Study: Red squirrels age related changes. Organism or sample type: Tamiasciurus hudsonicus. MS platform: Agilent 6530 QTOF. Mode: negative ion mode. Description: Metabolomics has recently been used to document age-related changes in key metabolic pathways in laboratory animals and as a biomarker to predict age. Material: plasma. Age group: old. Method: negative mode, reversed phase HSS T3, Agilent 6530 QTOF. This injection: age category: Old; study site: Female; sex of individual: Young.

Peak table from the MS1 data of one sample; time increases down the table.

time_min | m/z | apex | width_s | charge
0.95 | 186.040 | 3.4e3 | 4 | -
0.97 | 127.037 | 3.0e3 | 7 | -
0.97 | 171.037 | 2.8e3 | 6 | -
0.97 | 193.070 | 2.1e3 | 12 | -
0.97 | 158.045 | 1.4e3 | 7 | -
0.97 | 137.035 | 4.9e3 | 11 | -
0.97 | 188.055 | 4.0e3 | 7 | -
0.97 | 175.028 | 2.5e3 | 4 | -
0.97 | 231.961 | 2.1e3 | 5 | -
0.97 | 205.069 | 1.9e3 | 6 | -
0.97 | 175.067 | 1.7e3 | 4 | -
0.98 | 186.044 | 4.2e3 | 3 | -
0.98 | 263.033 | 3.0e3 | 7 | -
0.98 | 292.081 | 2.5e3 | 9 | -
0.98 | 238.035 | 1.9e3 | 5 | -
0.98 | 323.003 | 1.6e3 | 10 | -
0.98 | 300.012 | 1.3e3 | 3 | -
0.99 | 174.040 | 6.4e3 | 4 | -
0.99 | 333.093 | 3.8e3 | 11 | 1
0.99 | 307.033 | 3.3e3 | 4 | -
0.99 | 241.050 | 3.1e3 | 8 | -
0.99 | 231.955 | 2.2e3 | 4 | -
0.99 | 404.092 | 1.8e3 | 5 | -
0.99 | 444.996 | 1.6e3 | 10 | -
0.99 | 232.973 | 1.3e3 | 9 | -
0.99 | 185.012 | 1.3e3 | 12 | -
0.99 | 155.018 | 1.2e3 | 7 | -
1.00 | 270.970 | 2.1e3 | 3 | -
1.01 | 379.088 | 1.7e3 | 9 | -
1.02 | 133.050 | 6.8e3 | 7 | 1
1.02 | 357.105 | 2.9e3 | 5 | 1
1.02 | 264.989 | 2.3e3 | 5 | -
1.02 | 328.924 | 1.5e3 | 6 | -
1.02 | 247.033 | 1.5e3 | 5 | -
1.02 | 159.031 | 1.4e3 | 6 | -
1.02 | 129.024 | 3.5e3 | 6 | -
1.02 | 266.932 | 1.7e3 | 7 | -
1.02 | 210.969 | 1.6e3 | 4 | -
1.03 | 160.060 | 3.1e3 | 9 | -
1.04 | 248.981 | 5.3e3 | 4 | -
1.04 | 111.009 | 3.8e3 | 6 | -
1.04 | 405.029 | 3.5e3 | 4 | -
1.04 | 270.965 | 3.1e3 | 3 | -
1.04 | 325.023 | 2.1e3 | 7 | -
1.04 | 71.014 | 1.5e3 | 4 | -
1.04 | 194.928 | 1.3e3 | 13 | -
1.05 | 288.986 | 5.4e3 | 5 | -
1.05 | 332.950 | 3.7e3 | 6 | -
1.05 | 250.974 | 2.2e3 | 6 | -
1.05 | 427.009 | 1.5e3 | 5 | -
1.05 | 227.016 | 1.3e3 | 4 | -
1.07 | 289.063 | 1.7e3 | 3 | -
1.07 | 238.032 | 1.5e3 | 6 | -
1.07 | 181.069 | 1.3e3 | 4 | -
1.08 | 216.908 | 3.7e3 | 31 | -
1.08 | 270.969 | 2.3e3 | 4 | -
1.08 | 325.027 | 1.6e3 | 4 | -
1.10 | 257.817 | 2.1e3 | 8 | -
1.11 | 169.045 | 2.9e3 | 5 | 1
1.12 | 118.942 | 5.2e3 | 6 | -
1.12 | 268.075 | 2.4e3 | 11 | -
1.12 | 57.035 | 1.6e3 | 5 | -
1.12 | 289.060 | 1.4e3 | 3 | -
1.13 | 238.892 | 1.6e3 | 9 | -
1.14 | 201.801 | 1.9e3 | 10 | -
1.14 | 261.867 | 1.6e3 | 8 | -
1.15 | 164.946 | 5.1e3 | 23 | -
1.16 | 199.804 | 7.3e3 | 13 | -
1.16 | 186.929 | 1.5e3 | 15 | -
1.17 | 205.839 | 1.6e3 | 14 | -
1.17 | 140.985 | 1.2e3 | 11 | -
1.19 | 137.037 | 3.8e3 | 8 | -
1.19 | 248.053 | 2.8e3 | 9 | -
1.19 | 174.973 | 2.3e3 | 8 | -
1.19 | 207.835 | 1.3e3 | 14 | -
1.21 | 185.994 | 4.8e3 | 7 | -
1.21 | 196.022 | 4.2e3 | 7 | 1
1.21 | 277.860 | 2.0e3 | 13 | -
1.21 | 257.076 | 1.9e3 | 5 | -
1.21 | 187.991 | 1.6e3 | 9 | -
1.22 | 247.984 | 6.8e3 | 8 | 1
1.22 | 288.877 | 5.1e3 | 6 | 1
1.22 | 164.011 | 2.2e3 | 6 | -
1.22 | 308.099 | 2.0e3 | 7 | -
1.22 | 279.858 | 1.7e3 | 14 | -
1.22 | 147.026 | 1.3e3 | 7 | -
1.23 | 280.066 | 2.6e3 | 3 | -
1.23 | 396.114 | 2.3e3 | 5 | -
1.23 | 292.873 | 1.7e3 | 3 | -
1.23 | 165.038 | 1.2e3 | 14 | -
1.23 | 248.993 | 2.3e3 | 6 | -
1.23 | 372.105 | 1.7e3 | 6 | -
1.26 | 115.002 | 6.9e3 | 5 | 1
1.26 | 207.051 | 1.2e3 | 8 | -
1.27 | 263.863 | 2.2e3 | 14 | -
1.27 | 248.991 | 1.9e3 | 5 | -
1.28 | 261.866 | 2.5e3 | 8 | -
1.28 | 155.014 | 1.8e3 | 4 | -
1.28 | 137.057 | 1.7e3 | 3 | -
1.29 | 171.041 | 3.0e3 | 6 | -
1.29 | 270.975 | 2.8e3 | 8 | -
1.29 | 57.036 | 1.4e3 | 6 | -
1.30 | 101.024 | 3.3e3 | 8 | -
1.30 | 160.061 | 2.4e3 | 7 | -
1.30 | 187.002 | 2.1e3 | 7 | -
1.30 | 169.048 | 1.5e3 | 4 | -
1.31 | 125.021 | 3.8e3 | 7 | -
1.32 | 202.048 | 1.8e3 | 7 | -
1.33 | 216.095 | 1.4e3 | 4 | -
1.33 | 441.085 | 1.2e3 | 6 | -
1.33 | 300.015 | 4.0e3 | 6 | 1
1.33 | 216.042 | 3.6e3 | 5 | -
1.33 | 251.076 | 2.3e3 | 5 | 1
1.33 | 257.034 | 1.3e3 | 5 | -
1.34 | 238.025 | 6.0e3 | 5 | -
1.34 | 383.123 | 5.6e3 | 4 | 1
1.34 | 424.136 | 4.8e3 | 3 | 1
1.34 | 73.030 | 4.2e3 | 5 | -
1.34 | 174.975 | 3.5e3 | 4 | -
1.34 | 188.056 | 2.7e3 | 4 | -
1.34 | 185.007 | 2.4e3 | 5 | -
1.34 | 306.051 | 2.3e3 | 5 | 1
1.34 | 240.024 | 2.1e3 | 4 | -
1.34 | 217.033 | 1.9e3 | 6 | -
1.34 | 320.074 | 1.7e3 | 4 | -
1.34 | 360.129 | 1.5e3 | 4 | -
1.34 | 316.042 | 1.4e3 | 6 | -
1.34 | 239.024 | 1.3e3 | 13 | -
1.35 | 236.968 | 4.0e3 | 14 | 1
1.35 | 385.102 | 2.0e3 | 5 | -
1.35 | 470.129 | 1.4e3 | 6 | 1
1.35 | 258.950 | 1.3e3 | 8 | -
1.35 | 407.084 | 1.3e3 | 8 | -
1.36 | 269.079 | 1.6e3 | 3 | -
1.36 | 342.054 | 1.5e3 | 4 | -
1.38 | 341.030 | 3.6e3 | 6 | -
1.38 | 244.065 | 1.4e3 | 8 | -
1.38 | 140.986 | 1.4e3 | 11 | -
1.38 | 511.141 | 1.4e3 | 5 | -
1.38 | 311.050 | 1.2e3 | 5 | -
1.39 | 260.024 | 2.6e3 | 5 | -
1.39 | 333.092 | 1.5e3 | 6 | -
1.40 | 197.807 | 6.5e3 | 16 | -
1.40 | 190.043 | 1.4e3 | 5 | -
1.42 | 195.811 | 5.1e3 | 27 | -
1.42 | 199.805 | 2.9e3 | 27 | -
1.42 | 347.110 | 1.8e3 | 3 | 1
1.44 | 393.103 | 5.3e3 | 12 | 1
1.44 | 147.029 | 1.9e3 | 6 | -
1.44 | 297.056 | 1.7e3 | 9 | -
1.44 | 259.816 | 1.6e3 | 10 | -
1.46 | 130.050 | 7.8e3 | 9 | -
1.46 | 227.904 | 3.2e3 | 7 | -
1.46 | 229.902 | 2.2e3 | 6 | -
1.46 | 139.015 | 1.8e3 | 5 | -
1.49 | 257.075 | 1.3e3 | 6 | -
1.52 | 162.996 | 3.4e3 | 11 | -
1.52 | 188.003 | 3.2e3 | 9 | -
1.52 | 239.020 | 2.1e3 | 9 | -
1.52 | 233.001 | 1.2e3 | 13 | -
1.53 | 290.934 | 2.3e3 | 5 | -
1.53 | 199.027 | 1.5e3 | 13 | -
1.53 | 231.047 | 2.8e3 | 9 | -
1.53 | 139.016 | 2.0e3 | 9 | -
1.53 | 244.064 | 1.9e3 | 5 | -
1.53 | 297.059 | 1.9e3 | 5 | -
1.54 | 253.092 | 7.6e3 | 16 | -
1.54 | 245.061 | 5.9e3 | 6 | -
1.54 | 164.836 | 4.5e3 | 28 | -
1.54 | 283.103 | 4.0e3 | 12 | -
1.54 | 256.115 | 3.8e3 | 11 | -
1.54 | 311.135 | 3.8e3 | 5 | 1
1.54 | 73.030 | 3.3e3 | 5 | -
1.54 | 207.081 | 2.1e3 | 4 | -
1.54 | 291.038 | 1.5e3 | 9 | -
1.54 | 173.042 | 1.4e3 | 4 | -
1.54 | 194.928 | 1.3e3 | 20 | -
1.55 | 318.080 | 1.2e3 | 4 | -
1.56 | 217.030 | 3.4e3 | 16 | -
1.56 | 292.927 | 2.3e3 | 16 | -
1.56 | 318.084 | 1.3e3 | 4 | -
1.57 | 174.077 | 2.1e3 | 8 | -
1.57 | 359.097 | 2.1e3 | 5 | 1
1.57 | 143.035 | 1.3e3 | 14 | -
1.61 | 250.035 | 1.8e3 | 5 | -
1.61 | 283.160 | 1.6e3 | 5 | -
1.62 | 207.086 | 7.9e3 | 5 | 1
1.62 | 188.046 | 2.6e3 | 7 | -
1.62 | 255.959 | 2.5e3 | 10 | -
1.62 | 257.957 | 1.9e3 | 10 | -
1.62 | 226.076 | 1.6e3 | 4 | -
1.63 | 263.044 | 4.7e3 | 16 | 1
1.63 | 290.930 | 2.5e3 | 4 | -
1.63 | 197.038 | 1.3e3 | 4 | -
1.63 | 133.050 | 1.2e3 | 7 | -
1.63 | 420.148 | 1.2e3 | 6 | 1
1.63 | 165.037 | 2.7e3 | 10 | -
1.63 | 266.060 | 1.8e3 | 7 | -
1.63 | 183.038 | 1.6e3 | 5 | -
1.66 | 145.052 | 1.5e3 | 4 | -
